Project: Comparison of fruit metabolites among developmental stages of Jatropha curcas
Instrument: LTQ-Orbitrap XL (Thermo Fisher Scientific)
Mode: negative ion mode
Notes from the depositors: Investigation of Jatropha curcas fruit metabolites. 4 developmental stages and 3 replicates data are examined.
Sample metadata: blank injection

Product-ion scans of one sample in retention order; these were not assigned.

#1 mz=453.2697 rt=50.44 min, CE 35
Product m/z = 407.231; 435.052
RelativeIntensity = 1.00; 0.07

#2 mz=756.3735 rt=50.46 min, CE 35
Product m/z = 293.169; 304.099; 347.922; 701.594; 702.704; 717.519; 720.329
RelativeIntensity = 0.04; 0.46; 1.00; 0.31; 0.17; 0.06; 0.03

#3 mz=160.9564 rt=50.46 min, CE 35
Product m/z = 125.062
RelativeIntensity = 1.00

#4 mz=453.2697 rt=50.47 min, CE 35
Product m/z = 407.258; 434.952
RelativeIntensity = 1.00; 0.06

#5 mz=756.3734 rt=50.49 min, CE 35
Product m/z = 304.160; 347.240; 347.893; 699.573; 701.549; 702.536; 717.291
RelativeIntensity = 0.35; 0.09; 1.00; 0.04; 0.29; 0.12; 0.06

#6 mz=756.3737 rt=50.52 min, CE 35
Product m/z = 293.354; 304.131; 347.334; 348.022; 700.921; 701.565; 702.564; 717.435; 718.449; 738.406
RelativeIntensity = 0.02; 0.43; 0.28; 1.00; 0.02; 0.29; 0.14; 0.04; 0.03; 0.02

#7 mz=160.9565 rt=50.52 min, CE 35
Product m/z = 125.033
RelativeIntensity = 1.00

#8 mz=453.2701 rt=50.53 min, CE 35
Product m/z = 407.305; 435.044
RelativeIntensity = 1.00; 0.07

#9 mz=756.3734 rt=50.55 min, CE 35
Product m/z = 304.128; 347.812; 699.212; 701.447; 702.506; 717.353; 718.366
RelativeIntensity = 0.45; 1.00; 0.02; 0.18; 0.17; 0.03; 0.02

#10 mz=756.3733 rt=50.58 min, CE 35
Product m/z = 304.092; 347.821; 700.971; 701.622; 702.540; 717.596
RelativeIntensity = 0.37; 1.00; 0.03; 0.26; 0.10; 0.04

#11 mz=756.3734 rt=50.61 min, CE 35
Product m/z = 304.084; 347.387; 348.044; 701.461; 702.683; 717.346; 718.474; 720.519; 738.224
RelativeIntensity = 0.41; 0.20; 1.00; 0.29; 0.14; 0.03; 0.03; 0.02; 0.05

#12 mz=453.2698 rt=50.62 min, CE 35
Product m/z = 407.257; 434.991
RelativeIntensity = 1.00; 0.06

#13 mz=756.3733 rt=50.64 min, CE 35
Product m/z = 270.187; 304.207; 347.291; 347.970; 701.539; 702.595; 717.335; 719.453; 738.524
RelativeIntensity = 0.02; 0.48; 0.15; 1.00; 0.25; 0.13; 0.06; 0.04; 0.03

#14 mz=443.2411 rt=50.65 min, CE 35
Product m/z = 160.162; 220.883; 297.363; 336.843; 376.339; 382.266; 385.017; 390.345; 399.079; 407.288; 424.386; 425.291
RelativeIntensity = 0.02; 0.08; 0.03; 0.02; 0.04; 0.04; 0.04; 0.05; 0.12; 1.00; 0.03; 0.16

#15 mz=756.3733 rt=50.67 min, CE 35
Product m/z = 304.164; 347.805; 701.505; 702.527; 717.575; 738.339
RelativeIntensity = 0.32; 1.00; 0.24; 0.11; 0.04; 0.02

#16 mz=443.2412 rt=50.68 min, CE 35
Product m/z = 164.958; 186.991; 191.048; 220.939; 223.045; 240.873; 255.201; 297.308; 325.949; 348.295; 399.460; 405.134; 407.305; 412.441; 424.852; 425.481
RelativeIntensity = 0.03; 0.06; 0.04; 0.10; 0.03; 0.04; 0.04; 0.03; 0.06; 0.02; 0.03; 0.03; 1.00; 0.02; 0.07; 0.07

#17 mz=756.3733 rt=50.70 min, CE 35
Product m/z = 304.157; 347.831; 701.517; 702.607; 717.363
RelativeIntensity = 0.36; 1.00; 0.29; 0.15; 0.09

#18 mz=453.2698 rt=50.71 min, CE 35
Product m/z = 407.217; 435.067
RelativeIntensity = 1.00; 0.06

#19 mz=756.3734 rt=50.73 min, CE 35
Product m/z = 293.241; 304.147; 348.095; 683.368; 701.583; 702.535; 717.337
RelativeIntensity = 0.03; 0.49; 1.00; 0.02; 0.33; 0.15; 0.08

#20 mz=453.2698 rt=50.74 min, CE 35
Product m/z = 407.262; 434.850
RelativeIntensity = 1.00; 0.06

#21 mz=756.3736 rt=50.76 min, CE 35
Product m/z = 304.128; 311.321; 347.847; 454.133; 701.551; 702.628; 717.171; 718.070; 736.397
RelativeIntensity = 0.35; 0.04; 1.00; 0.02; 0.33; 0.14; 0.05; 0.03; 0.03

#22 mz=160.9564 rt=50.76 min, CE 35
Product m/z = 125.040
RelativeIntensity = 1.00

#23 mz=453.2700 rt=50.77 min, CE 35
Product m/z = 407.245; 434.892
RelativeIntensity = 1.00; 0.06

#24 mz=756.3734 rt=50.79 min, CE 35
Product m/z = 304.170; 347.800; 701.464; 702.444; 717.406
RelativeIntensity = 0.40; 1.00; 0.29; 0.15; 0.08

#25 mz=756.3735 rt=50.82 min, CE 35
Product m/z = 304.158; 347.196; 347.853; 700.872; 701.704; 702.629; 717.685
RelativeIntensity = 0.37; 0.08; 1.00; 0.03; 0.32; 0.10; 0.03

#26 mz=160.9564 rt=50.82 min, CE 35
Product m/z = 125.056
RelativeIntensity = 1.00

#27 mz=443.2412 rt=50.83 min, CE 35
Product m/z = 220.974; 222.920; 292.933; 354.394; 355.748; 380.830; 382.352; 388.300; 389.271; 390.262; 396.418; 397.666; 399.169; 407.340; 425.249
RelativeIntensity = 0.08; 0.03; 0.02; 0.06; 0.03; 0.12; 0.04; 0.03; 0.03; 0.03; 0.03; 0.03; 0.15; 1.00; 0.12

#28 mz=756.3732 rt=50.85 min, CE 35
Product m/z = 293.233; 304.207; 347.349; 347.972; 665.914; 699.811; 701.536; 702.603; 717.277; 718.534; 738.392
RelativeIntensity = 0.03; 0.46; 0.32; 1.00; 0.03; 0.02; 0.31; 0.16; 0.09; 0.03; 0.03

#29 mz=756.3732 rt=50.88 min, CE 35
Product m/z = 293.276; 304.136; 347.264; 348.031; 701.508; 702.482; 717.378; 718.651; 737.823
RelativeIntensity = 0.02; 0.49; 0.15; 1.00; 0.29; 0.14; 0.08; 0.03; 0.03

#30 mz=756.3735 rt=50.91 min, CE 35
Product m/z = 293.090; 304.170; 347.908; 701.511; 702.518; 717.239
RelativeIntensity = 0.03; 0.43; 1.00; 0.34; 0.15; 0.09

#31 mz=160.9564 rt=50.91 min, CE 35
Product m/z = 125.044
RelativeIntensity = 1.00

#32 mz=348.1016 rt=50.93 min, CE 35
Product m/z = 207.059; 304.049
RelativeIntensity = 1.00; 0.77

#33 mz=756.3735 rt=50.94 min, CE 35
Product m/z = 304.160; 347.835; 700.992; 701.634; 702.568; 717.306
RelativeIntensity = 0.36; 1.00; 0.04; 0.29; 0.15; 0.09

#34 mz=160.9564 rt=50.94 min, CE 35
Product m/z = 125.028
RelativeIntensity = 1.00

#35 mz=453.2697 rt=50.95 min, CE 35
Product m/z = 407.242; 434.969
RelativeIntensity = 1.00; 0.05

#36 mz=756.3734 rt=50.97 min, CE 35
Product m/z = 304.194; 347.224; 347.977; 701.498; 702.608; 717.232; 719.336
RelativeIntensity = 0.41; 0.09; 1.00; 0.21; 0.17; 0.07; 0.03

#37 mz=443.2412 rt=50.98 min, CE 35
Product m/z = 163.202; 203.053; 219.249; 221.080; 290.035; 293.210; 330.865; 353.261; 373.807; 381.392; 399.359; 407.279; 411.875; 414.464; 423.992; 425.065
RelativeIntensity = 0.02; 0.03; 0.03; 0.09; 0.02; 0.02; 0.04; 0.03; 0.03; 0.16; 0.07; 1.00; 0.02; 0.02; 0.02; 0.20

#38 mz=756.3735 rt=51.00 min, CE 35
Product m/z = 304.118; 347.808; 426.148; 701.498; 702.531; 717.163; 737.240
RelativeIntensity = 0.33; 1.00; 0.03; 0.33; 0.14; 0.04; 0.03

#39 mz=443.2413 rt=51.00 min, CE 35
Product m/z = 219.129; 220.915; 351.384; 381.444; 382.249; 399.266; 407.226; 423.080; 424.245; 425.255; 427.278
RelativeIntensity = 0.05; 0.07; 0.02; 0.03; 0.03; 0.10; 1.00; 0.02; 0.09; 0.22; 0.05

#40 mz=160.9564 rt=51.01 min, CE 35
Product m/z = 125.020
RelativeIntensity = 1.00

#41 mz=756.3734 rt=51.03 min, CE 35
Product m/z = 293.241; 304.038; 311.328; 347.150; 347.971; 479.338; 701.571; 702.683; 716.631; 717.455; 718.374; 719.369; 720.434
RelativeIntensity = 0.02; 0.47; 0.04; 0.12; 1.00; 0.02; 0.33; 0.23; 0.03; 0.05; 0.03; 0.03; 0.02

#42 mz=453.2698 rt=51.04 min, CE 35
Product m/z = 407.295; 435.062
RelativeIntensity = 1.00; 0.05

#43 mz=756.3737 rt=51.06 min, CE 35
Product m/z = 304.162; 347.396; 348.041; 701.453; 702.566; 709.292; 717.393; 718.548; 719.500; 738.198
RelativeIntensity = 0.36; 0.18; 1.00; 0.23; 0.20; 0.03; 0.05; 0.04; 0.02; 0.03

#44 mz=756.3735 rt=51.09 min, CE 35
Product m/z = 304.158; 347.920; 700.930; 701.568; 702.568; 717.428; 738.373
RelativeIntensity = 0.44; 1.00; 0.04; 0.21; 0.18; 0.03; 0.03

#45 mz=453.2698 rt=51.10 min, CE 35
Product m/z = 407.258; 434.982
RelativeIntensity = 1.00; 0.05

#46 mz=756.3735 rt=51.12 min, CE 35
Product m/z = 304.144; 347.835; 701.588; 702.652; 717.331; 719.391
RelativeIntensity = 0.36; 1.00; 0.37; 0.18; 0.05; 0.02

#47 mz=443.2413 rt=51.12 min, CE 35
Product m/z = 189.125; 218.898; 220.986; 241.211; 329.120; 395.390; 399.037; 406.011; 407.342; 408.456; 424.378; 425.294
RelativeIntensity = 0.02; 0.03; 0.06; 0.08; 0.02; 0.07; 0.02; 0.04; 1.00; 0.05; 0.12; 0.09

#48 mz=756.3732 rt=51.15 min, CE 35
Product m/z = 304.158; 347.359; 348.040; 699.575; 701.557; 702.496; 717.285; 718.651; 719.450; 738.022
RelativeIntensity = 0.49; 0.25; 1.00; 0.05; 0.38; 0.22; 0.07; 0.03; 0.03; 0.04

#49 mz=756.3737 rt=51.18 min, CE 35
Product m/z = 293.276; 304.112; 312.108; 347.812; 699.606; 701.526; 702.567; 717.099; 737.362
RelativeIntensity = 0.03; 0.45; 0.02; 1.00; 0.03; 0.31; 0.25; 0.06; 0.03

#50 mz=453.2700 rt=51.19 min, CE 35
Product m/z = 407.230; 434.973
RelativeIntensity = 1.00; 0.06

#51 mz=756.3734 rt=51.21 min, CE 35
Product m/z = 293.266; 304.055; 347.256; 347.969; 701.506; 702.592; 717.173; 718.236; 719.436; 738.290
RelativeIntensity = 0.03; 0.37; 0.12; 1.00; 0.24; 0.14; 0.03; 0.03; 0.03; 0.03

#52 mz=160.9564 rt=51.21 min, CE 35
Product m/z = 124.960
RelativeIntensity = 1.00

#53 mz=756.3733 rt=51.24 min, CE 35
Product m/z = 304.119; 347.815; 701.479; 702.582; 717.365; 738.385
RelativeIntensity = 0.37; 1.00; 0.31; 0.20; 0.09; 0.03

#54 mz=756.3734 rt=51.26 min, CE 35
Product m/z = 304.177; 311.304; 347.338; 348.020; 701.610; 702.634; 717.313; 719.697; 738.434
RelativeIntensity = 0.50; 0.02; 0.24; 1.00; 0.45; 0.17; 0.14; 0.03; 0.03

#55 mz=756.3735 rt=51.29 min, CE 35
Product m/z = 304.141; 347.803; 701.609; 702.595; 717.427; 738.313
RelativeIntensity = 0.39; 1.00; 0.25; 0.15; 0.06; 0.02

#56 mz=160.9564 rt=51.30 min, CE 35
Product m/z = 124.978
RelativeIntensity = 1.00

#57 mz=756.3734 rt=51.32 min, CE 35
Product m/z = 304.160; 347.822; 701.524; 702.517; 717.212; 719.421
RelativeIntensity = 0.33; 1.00; 0.30; 0.15; 0.06; 0.03

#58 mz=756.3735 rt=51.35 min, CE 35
Product m/z = 293.323; 304.044; 347.365; 348.004; 382.046; 661.358; 699.660; 701.505; 702.642; 713.187; 717.347; 719.595; 738.374
RelativeIntensity = 0.03; 0.57; 0.27; 1.00; 0.02; 0.02; 0.05; 0.39; 0.27; 0.03; 0.13; 0.06; 0.04

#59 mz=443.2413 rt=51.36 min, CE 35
Product m/z = 162.963; 220.932; 292.845; 314.311; 389.657; 396.314; 398.439; 407.240; 407.972; 425.221; 427.180
RelativeIntensity = 0.03; 0.24; 0.04; 0.03; 0.06; 0.02; 0.02; 1.00; 0.03; 0.26; 0.08

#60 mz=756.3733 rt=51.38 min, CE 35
Product m/z = 304.137; 347.816; 700.849; 701.619; 702.595; 717.337; 718.286
RelativeIntensity = 0.34; 1.00; 0.03; 0.29; 0.13; 0.05; 0.02

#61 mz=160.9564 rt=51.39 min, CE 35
Product m/z = 125.049
RelativeIntensity = 1.00

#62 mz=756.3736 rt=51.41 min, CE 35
Product m/z = 304.095; 347.280; 348.017; 701.551; 702.575; 717.321; 718.298
RelativeIntensity = 0.69; 0.16; 1.00; 0.36; 0.20; 0.05; 0.03

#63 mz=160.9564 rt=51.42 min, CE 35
Product m/z = 125.038
RelativeIntensity = 1.00

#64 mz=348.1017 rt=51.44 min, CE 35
Product m/z = 207.036; 304.064
RelativeIntensity = 1.00; 0.77

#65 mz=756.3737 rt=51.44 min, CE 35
Product m/z = 304.147; 347.408; 348.059; 683.488; 699.804; 701.553; 702.552; 717.478; 718.469
RelativeIntensity = 0.61; 0.34; 1.00; 0.02; 0.03; 0.63; 0.20; 0.13; 0.03

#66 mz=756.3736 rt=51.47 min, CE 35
Product m/z = 293.259; 304.147; 347.907; 701.527; 702.570; 717.292; 719.350; 738.118
RelativeIntensity = 0.04; 0.39; 1.00; 0.39; 0.19; 0.07; 0.02; 0.03

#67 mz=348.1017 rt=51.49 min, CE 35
Product m/z = 207.051; 304.097
RelativeIntensity = 1.00; 0.76

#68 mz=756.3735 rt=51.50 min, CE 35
Product m/z = 304.093; 347.895; 701.512; 702.623; 717.344; 718.370; 719.776; 737.482
RelativeIntensity = 0.40; 1.00; 0.32; 0.17; 0.08; 0.03; 0.03; 0.02

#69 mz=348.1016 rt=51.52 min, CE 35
Product m/z = 207.051; 304.022
RelativeIntensity = 1.00; 0.83

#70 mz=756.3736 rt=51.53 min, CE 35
Product m/z = 304.194; 347.892; 700.813; 701.599; 702.542; 717.582; 719.210
RelativeIntensity = 0.34; 1.00; 0.03; 0.25; 0.16; 0.04; 0.03

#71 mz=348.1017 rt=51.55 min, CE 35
Product m/z = 207.161; 304.116
RelativeIntensity = 1.00; 0.87

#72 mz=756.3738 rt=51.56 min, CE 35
Product m/z = 304.041; 347.218; 347.929; 700.941; 701.582; 702.643; 717.505; 718.499; 719.463; 720.367
RelativeIntensity = 0.46; 0.16; 1.00; 0.04; 0.46; 0.25; 0.08; 0.04; 0.02; 0.03

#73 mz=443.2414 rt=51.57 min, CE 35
Product m/z = 165.159; 220.066; 221.281; 223.139; 254.996; 293.247; 324.108; 325.184; 327.119; 337.188; 340.411; 388.214; 397.158; 399.290; 407.256; 412.207; 424.506; 425.296
RelativeIntensity = 0.04; 0.03; 0.05; 0.03; 0.04; 0.03; 0.06; 0.03; 0.05; 0.05; 0.03; 0.04; 0.03; 0.06; 1.00; 0.03; 0.11; 0.15

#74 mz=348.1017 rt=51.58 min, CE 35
Product m/z = 207.084; 304.120
RelativeIntensity = 1.00; 0.80
